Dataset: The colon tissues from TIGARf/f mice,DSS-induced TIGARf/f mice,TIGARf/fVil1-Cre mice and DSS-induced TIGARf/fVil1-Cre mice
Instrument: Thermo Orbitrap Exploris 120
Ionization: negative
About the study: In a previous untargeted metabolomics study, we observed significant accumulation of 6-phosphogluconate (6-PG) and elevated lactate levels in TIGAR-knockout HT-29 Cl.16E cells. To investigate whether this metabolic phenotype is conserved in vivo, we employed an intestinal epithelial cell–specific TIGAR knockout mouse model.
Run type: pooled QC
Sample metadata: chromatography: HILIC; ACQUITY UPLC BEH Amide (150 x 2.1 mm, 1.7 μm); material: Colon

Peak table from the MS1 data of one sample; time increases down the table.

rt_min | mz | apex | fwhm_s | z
7.69 | 604.208 | 3.4e4 | 3 | 1
7.69 | 544.188 | 3.2e4 | 3 | 1
7.69 | 546.065 | 2.1e4 | 11 | -
7.69 | 412.031 | 8.4e4 | 2 | 1
7.69 | 471.105 | 4.7e4 | 2 | 1
7.69 | 483.044 | 3.8e4 | 4 | 1
7.70 | 501.054 | 2.6e4 | 4 | 1
7.71 | 472.654 | 2.3e4 | 2 | 2
7.72 | 702.354 | 3.1e4 | 2 | 1
7.72 | 919.305 | 2.7e4 | 4 | 1
7.74 | 429.058 | 1.5e5 | 2 | 1
7.74 | 451.040 | 2.8e4 | 2 | 1
7.75 | 438.149 | 2.5e4 | 6 | -
7.75 | 444.091 | 6.3e4 | 2 | 1
7.75 | 422.025 | 2.4e4 | 3 | -
7.77 | 843.014 | 2.9e4 | 3 | -
7.77 | 666.012 | 2.2e5 | 2 | 1
7.77 | 748.015 | 1.9e5 | 3 | 1
7.77 | 726.032 | 1.9e5 | 3 | 1
7.77 | 814.044 | 1.4e5 | 3 | 1
7.77 | 628.557 | 1.2e5 | 2 | -
7.77 | 729.008 | 1.1e5 | 2 | 1
7.77 | 398.123 | 9.4e4 | 4 | 1
7.77 | 636.042 | 9.4e4 | 2 | 2
7.77 | 735.015 | 8.8e4 | 3 | 1
7.77 | 686.015 | 8.7e4 | 2 | 1
7.77 | 639.047 | 8.4e4 | 2 | 2
7.77 | 953.578 | 8.0e4 | 2 | 2
7.77 | 425.123 | 7.9e4 | 5 | 1
7.77 | 830.018 | 7.9e4 | 3 | 1
7.77 | 647.036 | 7.5e4 | 3 | 2
7.77 | 942.588 | 6.7e4 | 2 | 2
7.77 | 670.544 | 6.6e4 | 2 | -
7.77 | 783.076 | 6.6e4 | 3 | -
7.77 | 805.058 | 5.9e4 | 2 | -
7.77 | 808.031 | 5.9e4 | 4 | -
7.77 | 997.103 | 5.7e4 | 2 | 1
7.77 | 750.988 | 5.5e4 | 2 | 1
7.77 | 707.996 | 5.4e4 | 3 | -
7.77 | 961.564 | 5.0e4 | 2 | -
